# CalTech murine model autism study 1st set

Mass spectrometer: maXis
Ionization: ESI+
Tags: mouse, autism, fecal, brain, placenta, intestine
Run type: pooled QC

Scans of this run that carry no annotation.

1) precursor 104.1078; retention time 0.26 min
82.0137 1, 86.0605 5, 87.0444 17, 104.1078 100

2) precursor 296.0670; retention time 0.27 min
84.0463 6, 86.0607 5, 104.1079 16, 114.8943 12, 115.0204 8, 129.9527 5, 130.0505 10, 147.0766 23, 147.1134 5, 148.0083 16, 148.0630 60, 149.0609 6, 164.0138 9, 169.0557 9, 170.0347 21, 174.8957 7, 177.0235 5, 189.9861 7, 196.8770 12, 197.1004 7, 203.0475 6, 212.9285 6, 232.9804 6, 236.9969 16, 252.9978 5, 257.2551 8, 285.9132 6, 296.0689 100

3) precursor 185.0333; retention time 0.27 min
86.0965 44, 125.0011 100, 126.0104 5, 127.0644 5, 132.9786 6, 143.0152 6, 143.9633 5, 145.0359 10, 167.0199 8, 181.0354 6, 185.0337 62

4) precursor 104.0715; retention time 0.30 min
80.9268 4, 85.0483 4, 86.0581 18, 87.0451 60, 104.0714 100

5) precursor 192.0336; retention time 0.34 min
88.0409 16, 95.0162 8, 98.9770 4, 100.0203 5, 105.0053 9, 128.0163 6, 128.9981 6, 131.9299 3, 136.9588 4, 141.0208 9, 144.9875 3, 146.0280 100, 146.9722 4, 147.0342 6, 150.9721 9, 152.9791 3, 158.0281 4, 162.9670 3, 164.9900 3, 172.2237 4, 172.9690 4, 173.9826 3, 175.0052 7, 177.0435 12, 180.9983 8, 183.0228 3, 186.9342 3, 192.0339 88

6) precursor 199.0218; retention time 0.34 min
98.9787 16, 102.0455 7, 111.9834 5, 114.9661 4, 118.0857 4, 127.0170 14, 131.9998 7, 133.9614 6, 140.0034 5, 152.9682 5, 153.0119 6, 157.9477 6, 157.9784 5, 158.0099 10, 158.9761 4, 169.0206 5, 174.9854 18, 175.9854 36, 176.0260 14, 176.9897 5, 182.0938 7, 195.0170 4, 195.9674 6, 199.0239 100

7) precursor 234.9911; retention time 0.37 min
90.9491 9, 98.0207 8, 115.9634 6, 116.9618 22, 132.9590 6, 134.0469 21, 134.9739 22, 144.9554 8, 146.9980 10, 150.9711 11, 159.0246 7, 162.9709 18, 164.9724 6, 170.0813 6, 171.9943 7, 172.0554 7, 176.0561 42, 179.0014 9, 188.9897 18, 191.9722 7, 192.9766 19, 198.9922 6, 204.0018 8, 206.9428 7, 206.9956 100, 207.9972 10, 210.9725 7, 234.9903 12

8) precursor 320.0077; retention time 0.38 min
84.0508 10, 131.9756 13, 132.0794 8, 144.9805 9, 149.9862 10, 157.9906 32, 158.9944 10, 160.0106 10, 170.0186 8, 174.0011 8, 176.0006 29, 185.9867 19, 188.0224 10, 202.0087 11, 202.9906 11, 203.9985 100, 217.9722 20, 220.9971 11, 222.0076 35, 229.9819 12, 230.0147 62, 231.0244 13, 247.9908 11, 248.0228 68, 249.0244 8, 276.0150 77, 292.0394 11, 320.0076 30

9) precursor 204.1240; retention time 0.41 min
85.0299 21, 95.0140 2, 115.0071 2, 125.9837 2, 129.1427 2, 132.9581 3, 134.9943 3, 135.0233 2, 143.9594 1, 145.0516 8, 150.9717 2, 152.9477 2, 158.0107 1, 158.9751 2, 161.9694 1, 171.1695 3, 171.9895 2, 176.0047 2, 176.9837 6, 177.0072 4, 180.9971 2, 181.0222 2, 193.9892 1, 195.0147 2, 195.0958 1, 202.0351 2, 204.1245 100

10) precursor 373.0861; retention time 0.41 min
110.0395 6, 116.9635 4, 120.9686 6, 136.0624 16, 137.0465 6, 178.0206 4, 178.0746 3, 180.0283 4, 197.9933 3, 198.0383 100, 199.0456 10, 205.0736 3, 210.9749 3, 212.9653 4, 216.9606 3, 220.0164 4, 258.9179 4, 267.0760 3, 281.0534 3, 281.9356 3, 304.0117 3, 313.9939 3, 331.2133 3, 334.8437 6, 355.0610 3, 370.9838 3, 371.0348 3, 371.1307 3

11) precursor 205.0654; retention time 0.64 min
85.0125 7, 86.9918 2, 87.0274 1, 88.0216 2, 98.9768 6, 102.0382 35, 102.0560 16, 103.0609 2, 112.0419 2, 116.0148 5, 116.9878 2, 130.0313 5, 131.0885 2, 131.9780 2, 132.9614 4, 142.0360 2, 145.0055 2, 158.9748 4, 159.9761 2, 162.0247 11, 176.9843 6, 181.0015 2, 181.0263 4, 183.0218 2, 186.1418 2, 188.0379 11, 195.0163 2, 205.0659 100

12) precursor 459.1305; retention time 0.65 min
102.0576 11, 111.0065 10, 122.9531 13, 130.0472 10, 131.0430 23, 148.0626 100, 153.0680 12, 158.0428 20, 159.0222 13, 162.0223 15, 177.0361 21, 202.9887 11, 205.0119 17, 231.0424 17, 233.0384 21, 243.0434 11, 265.0318 16, 287.0367 11, 305.1003 59, 306.0982 16, 318.2362 16, 326.0400 11, 330.1764 12, 335.1719 11, 353.0293 11, 355.0773 26, 375.9194 15, 407.9927 15

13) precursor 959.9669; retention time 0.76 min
157.0828 8, 259.9354 8, 276.9491 15, 345.9450 8, 372.9399 10, 556.6464 8, 559.1223 5, 714.5735 7, 721.8627 7, 722.7703 5, 744.0649 9, 763.7529 7, 764.7748 12, 808.0168 17, 811.9673 6, 825.7917 5, 834.9252 8, 900.9443 5, 910.7325 12, 922.0045 5, 949.2925 6, 957.8806 7, 958.0080 7, 959.9589 100

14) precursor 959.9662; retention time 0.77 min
330.9603 8, 427.6646 8, 508.8818 9, 526.3186 10, 570.7712 6, 608.9456 6, 609.7562 8, 626.8094 6, 640.6556 5, 679.3137 7, 706.7593 6, 712.2454 12, 753.7851 14, 822.9042 7, 861.7977 6, 865.0740 9, 872.0441 6, 899.7426 5, 943.9937 13, 957.9852 10, 959.9645 100

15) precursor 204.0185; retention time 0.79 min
84.9608 10, 98.9780 28, 115.9818 9, 116.9886 14, 131.0049 13, 131.0922 12, 131.9756 22, 140.9548 11, 148.9761 10, 150.9692 32, 157.9799 10, 158.0120 10, 158.9820 9, 162.0034 10, 162.0342 12, 162.9922 29, 163.0155 12, 167.1190 9, 170.0235 9, 174.9773 15, 176.9843 100, 181.0009 19, 181.0303 54, 181.9770 10, 184.9703 9, 187.1086 10, 193.9963 10, 195.0284 15

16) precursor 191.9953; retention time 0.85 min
86.9668 10, 98.9759 19, 112.0485 9, 115.0215 10, 116.9654 10, 118.9411 10, 132.9579 35, 134.9761 11, 136.0608 85, 139.0188 9, 142.9549 23, 144.9586 12, 149.0101 21, 150.9681 62, 158.9374 15, 164.0219 11, 164.9852 14, 167.9802 9, 168.9772 11, 170.0663 100, 173.9776 10, 174.9702 25, 175.0171 13, 179.0702 11, 180.9798 9, 181.0021 18, 184.9411 13, 191.9913 13

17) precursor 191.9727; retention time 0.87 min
88.0218 9, 116.9845 11, 119.0380 8, 120.0386 9, 128.9550 8, 130.9627 6, 132.9590 35, 134.0237 10, 134.9710 8, 136.0637 51, 138.1365 6, 138.9908 14, 146.9916 8, 148.9746 28, 149.0124 6, 150.9361 6, 150.9702 34, 159.0811 6, 162.9708 11, 163.0121 11, 164.9884 8, 167.0254 16, 169.9501 8, 170.0656 100, 173.9616 15, 180.9791 7, 181.0009 6, 191.9743 23

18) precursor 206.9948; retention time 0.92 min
119.0035 8, 130.0853 7, 131.0773 7, 132.9595 22, 144.9590 11, 146.9698 7, 147.0014 10, 162.0305 9, 162.9873 5, 174.9709 10, 175.0769 10, 176.9851 12, 177.9832 9, 178.0101 9, 178.9601 10, 179.9122 8, 180.0267 11, 180.9719 10, 203.9368 5, 206.9967 100

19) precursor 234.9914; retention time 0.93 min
110.0848 15, 114.9499 10, 115.9678 10, 132.9579 25, 132.9845 14, 135.1723 8, 150.9675 19, 156.9775 14, 157.9787 10, 160.9876 8, 161.9863 9, 164.9941 18, 167.9742 12, 168.9233 8, 177.0159 8, 177.9888 16, 187.9379 10, 191.9731 17, 192.9804 100, 193.9309 11, 193.9827 17, 195.0165 19, 195.9685 10, 207.0188 25, 207.0566 13, 209.9764 9, 210.9892 38, 217.0017 9

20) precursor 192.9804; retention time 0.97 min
89.0598 9, 92.9033 8, 108.9589 10, 116.9692 9, 128.9908 9, 132.9348 6, 132.9607 51, 133.0870 7, 142.9515 7, 146.9982 9, 148.9742 7, 148.9887 6, 150.9648 26, 158.9347 9, 164.9799 8, 166.0397 12, 166.9834 8, 167.0202 4, 168.9458 7, 168.9797 16, 171.9931 15, 173.9599 7, 174.9679 51, 175.9677 9, 176.9781 8, 182.0115 7, 192.9816 100

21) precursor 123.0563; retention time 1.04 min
80.0493 16, 97.9904 8, 119.0197 5, 123.0555 100

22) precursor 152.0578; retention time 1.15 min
89.0562 14, 110.0320 6, 114.9429 7, 132.9573 51, 135.0052 9, 135.0298 21, 142.9537 12, 148.9749 9, 152.0567 100

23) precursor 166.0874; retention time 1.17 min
83.0596 2, 84.9607 5, 107.0512 3, 119.0751 3, 120.0823 100, 121.0826 10, 124.0370 2, 131.0457 3, 142.9658 2, 149.0619 8, 152.0076 2, 166.0874 54

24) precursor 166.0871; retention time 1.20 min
120.0816 100, 121.0841 12, 131.0494 3, 149.0607 5, 166.0873 69

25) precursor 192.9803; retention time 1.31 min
84.9611 9, 107.9630 10, 109.9859 5, 132.9581 69, 135.0468 4, 146.9747 8, 147.0156 10, 149.9658 11, 150.8934 4, 150.9438 16, 150.9710 82, 151.1898 5, 164.0321 8, 168.9769 10, 171.9946 23, 173.9875 12, 174.9719 12, 183.0137 18, 188.9809 10, 192.9798 100

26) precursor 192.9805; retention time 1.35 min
108.9581 5, 114.9474 8, 119.9611 9, 128.9865 8, 132.9579 52, 135.0013 6, 135.0461 16, 135.9281 9, 142.9544 6, 146.0259 10, 147.9793 7, 150.9678 38, 151.9720 9, 155.9719 8, 156.9534 7, 158.9785 8, 163.9734 7, 164.9859 23, 165.9852 5, 168.0261 15, 173.9614 14, 174.9744 18, 188.9132 10, 190.9962 7, 192.9807 100

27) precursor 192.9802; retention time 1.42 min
98.9739 7, 131.0002 7, 131.9764 6, 132.0862 8, 132.1028 13, 132.9574 20, 142.9556 11, 146.0218 10, 147.0029 22, 148.0359 12, 148.9743 8, 148.9950 19, 150.9709 71, 152.9733 11, 153.9700 7, 153.9779 10, 164.0306 6, 164.9839 7, 168.0256 10, 174.9838 9, 178.0274 11, 182.9819 5, 191.0303 11, 192.9815 100

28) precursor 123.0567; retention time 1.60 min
80.9215 4, 88.0252 11, 108.0589 5, 113.9629 6, 117.9587 7, 123.0569 100

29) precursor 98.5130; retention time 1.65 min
86.0090 23, 87.0049 100, 88.0249 14

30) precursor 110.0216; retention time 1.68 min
77.9875 15, 77.9987 9, 86.0085 11, 87.0058 100, 90.0085 11, 90.9450 9, 95.0134 12, 96.0110 37, 99.0140 49, 106.9362 7, 107.9036 8, 108.0219 10
